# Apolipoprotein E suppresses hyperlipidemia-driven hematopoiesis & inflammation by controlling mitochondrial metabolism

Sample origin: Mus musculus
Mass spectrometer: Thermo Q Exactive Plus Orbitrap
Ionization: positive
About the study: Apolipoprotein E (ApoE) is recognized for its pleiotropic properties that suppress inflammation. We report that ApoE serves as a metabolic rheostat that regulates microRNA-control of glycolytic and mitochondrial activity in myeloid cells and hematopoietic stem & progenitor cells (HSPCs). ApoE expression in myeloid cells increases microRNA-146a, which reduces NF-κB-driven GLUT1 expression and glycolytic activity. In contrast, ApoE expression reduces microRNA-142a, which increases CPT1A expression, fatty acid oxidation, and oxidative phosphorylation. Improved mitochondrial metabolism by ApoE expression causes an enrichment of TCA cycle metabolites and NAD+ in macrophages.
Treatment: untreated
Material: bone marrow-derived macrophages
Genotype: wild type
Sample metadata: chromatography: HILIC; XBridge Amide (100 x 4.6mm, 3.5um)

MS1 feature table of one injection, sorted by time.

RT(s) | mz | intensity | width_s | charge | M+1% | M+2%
218 | 89.9534 | 9.7e5 | 8 | - | - | -
218 | 822.5978 | 9.1e5 | 8 | 1 | 60 | -
218 | 85.5095 | 8.9e5 | 7 | - | - | -
218 | 85.3965 | 8.5e5 | 7 | - | - | -
218 | 503.4571 | 6.8e5 | 8 | - | - | -
218 | 85.1741 | 5.5e5 | 8 | - | - | -
218 | 332.2430 | 5.4e5 | 20 | - | - | -
218 | 89.6180 | 5.2e5 | 7 | - | - | -
218 | 844.5240 | 5.2e5 | 8 | - | - | -
218 | 261.0736 | 5.1e5 | 8 | - | - | -
218 | 223.1176 | 4.6e5 | 8 | - | - | -
218 | 89.9518 | 4.3e5 | 8 | - | - | -
218 | 85.5081 | 4.2e5 | 8 | - | - | -
218 | 305.0998 | 3.6e5 | 8 | - | - | -
218 | 92.9566 | 3.0e5 | 7 | - | - | -
218 | 85.1726 | 2.9e5 | 8 | - | - | -
218 | 825.6178 | 2.1e5 | 7 | - | - | -
218 | 200.1281 | 1.9e5 | 10 | - | - | -
218 | 90.0636 | 1.6e5 | 7 | - | - | -
220 | 259.1516 | 1.7e6 | 10 | - | - | -
220 | 275.1257 | 1.5e6 | 10 | - | - | -
220 | 254.1964 | 1.2e6 | 8 | - | - | -
220 | 764.5574 | 9.1e5 | 10 | 1 | 47 | -
220 | 778.5722 | 7.9e5 | 10 | 1 | 58 | -
220 | 328.1965 | 4.4e5 | 8 | - | - | -
220 | 458.2960 | 4.0e5 | 13 | - | - | -
220 | 840.6191 | 3.4e5 | 10 | - | - | -
220 | 89.6164 | 2.7e5 | 7 | - | - | -
220 | 89.7295 | 2.4e5 | 7 | - | - | -
220 | 414.2697 | 2.0e5 | 15 | - | - | -
222 | 87.0628 | 1.6e6 | 8 | - | - | -
222 | 776.5561 | 1.1e6 | 8 | 1 | 41 | -
222 | 772.6186 | 1.1e6 | 8 | 1 | 50 | -
222 | 87.3992 | 9.4e5 | 8 | - | - | -
222 | 89.8403 | 8.5e5 | 10 | - | - | -
222 | 87.0613 | 7.8e5 | 8 | - | - | -
222 | 778.5354 | 7.3e5 | 8 | 1 | 53 | -
222 | 774.5411 | 5.8e5 | 8 | 1 | 64 | -
222 | 800.6137 | 4.2e5 | 8 | 1 | 54 | -
222 | 434.7800 | 4.2e5 | 7 | - | - | -
222 | 824.5502 | 4.0e5 | 7 | - | - | -
222 | 87.3978 | 3.7e5 | 8 | - | - | -
222 | 86.7273 | 3.5e5 | 7 | - | - | -
222 | 281.1956 | 3.5e5 | 7 | - | - | -
222 | 342.2486 | 3.4e5 | 8 | - | - | -
222 | 372.2591 | 2.5e5 | 8 | - | - | -
222 | 437.2143 | 2.4e5 | 8 | - | - | -
222 | 74.0600 | 1.9e5 | 26 | - | - | -
222 | 293.2323 | 1.9e5 | 16 | - | - | -
223 | 748.5258 | 1.5e6 | 8 | 1 | 51 | -
223 | 84.5086 | 1.2e6 | 8 | - | - | -
223 | 344.3157 | 9.7e5 | 7 | - | - | -
223 | 738.5422 | 9.5e5 | 8 | 1 | 50 | -
223 | 774.5965 | 9.4e5 | 10 | 1 | 43 | -
223 | 86.9497 | 9.4e5 | 11 | - | - | -
223 | 770.5638 | 7.9e5 | 8 | 1 | 41 | -
223 | 84.2846 | 7.9e5 | 7 | - | - | -
223 | 792.5511 | 7.7e5 | 8 | 1 | 52 | -
223 | 546.3483 | 5.1e5 | 7 | 2 | 58 | -
223 | 84.6201 | 5.0e5 | 7 | - | - | -
223 | 84.2833 | 4.1e5 | 7 | - | - | -
223 | 298.2222 | 3.2e5 | 7 | - | - | -
223 | 502.3222 | 3.1e5 | 18 | - | - | -
223 | 331.2673 | 3.0e5 | 13 | - | - | -
223 | 72.0808 | 2.5e5 | 28 | - | - | -
223 | 852.6078 | 2.5e5 | 8 | - | - | -
223 | 451.2305 | 2.0e5 | 7 | - | - | -
223 | 83.0623 | 1.7e5 | 20 | - | - | -
223 | 358.2224 | 1.6e5 | 8 | - | - | -
225 | 744.5523 | 1.3e6 | 7 | 1 | 42 | -
225 | 81.3940 | 1.1e6 | 7 | - | - | -
225 | 766.5357 | 1.1e6 | 7 | 1 | 51 | -
225 | 181.0257 | 1.0e6 | 7 | - | - | -
225 | 239.0791 | 9.8e5 | 8 | - | - | -
225 | 770.5083 | 9.6e5 | 7 | - | - | -
225 | 218.9820 | 8.8e5 | 7 | - | - | -
225 | 798.5353 | 8.4e5 | 8 | - | - | -
225 | 222.0526 | 7.7e5 | 8 | - | - | -
225 | 84.5071 | 6.0e5 | 8 | - | - | -
225 | 81.3926 | 5.8e5 | 7 | - | - | -
225 | 716.5570 | 5.4e5 | 8 | - | - | -
225 | 568.3609 | 4.8e5 | 7 | - | - | -
225 | 790.5355 | 4.2e5 | 8 | - | - | -
225 | 728.5211 | 4.1e5 | 8 | - | - | -
225 | 351.1930 | 3.5e5 | 20 | - | - | -
225 | 244.0346 | 3.5e5 | 7 | - | - | -
225 | 203.0080 | 3.0e5 | 7 | - | - | -
225 | 722.5105 | 2.9e5 | 7 | - | - | -
225 | 850.5931 | 2.8e5 | 7 | - | - | -
225 | 84.6186 | 2.6e5 | 7 | - | - | -
225 | 797.5246 | 2.5e5 | 7 | - | - | -
225 | 340.1755 | 2.3e5 | 7 | - | - | -
225 | 495.2568 | 2.1e5 | 7 | - | - | -
225 | 406.2797 | 1.8e5 | 7 | - | - | -
227 | 316.2481 | 1.3e6 | 10 | - | - | -
227 | 718.5367 | 1.3e6 | 7 | - | - | -
227 | 394.3233 | 1.2e6 | 7 | - | - | -
227 | 268.1756 | 1.0e6 | 7 | - | - | -
227 | 386.2383 | 9.6e5 | 7 | - | - | -
227 | 342.2120 | 9.4e5 | 7 | - | - | -
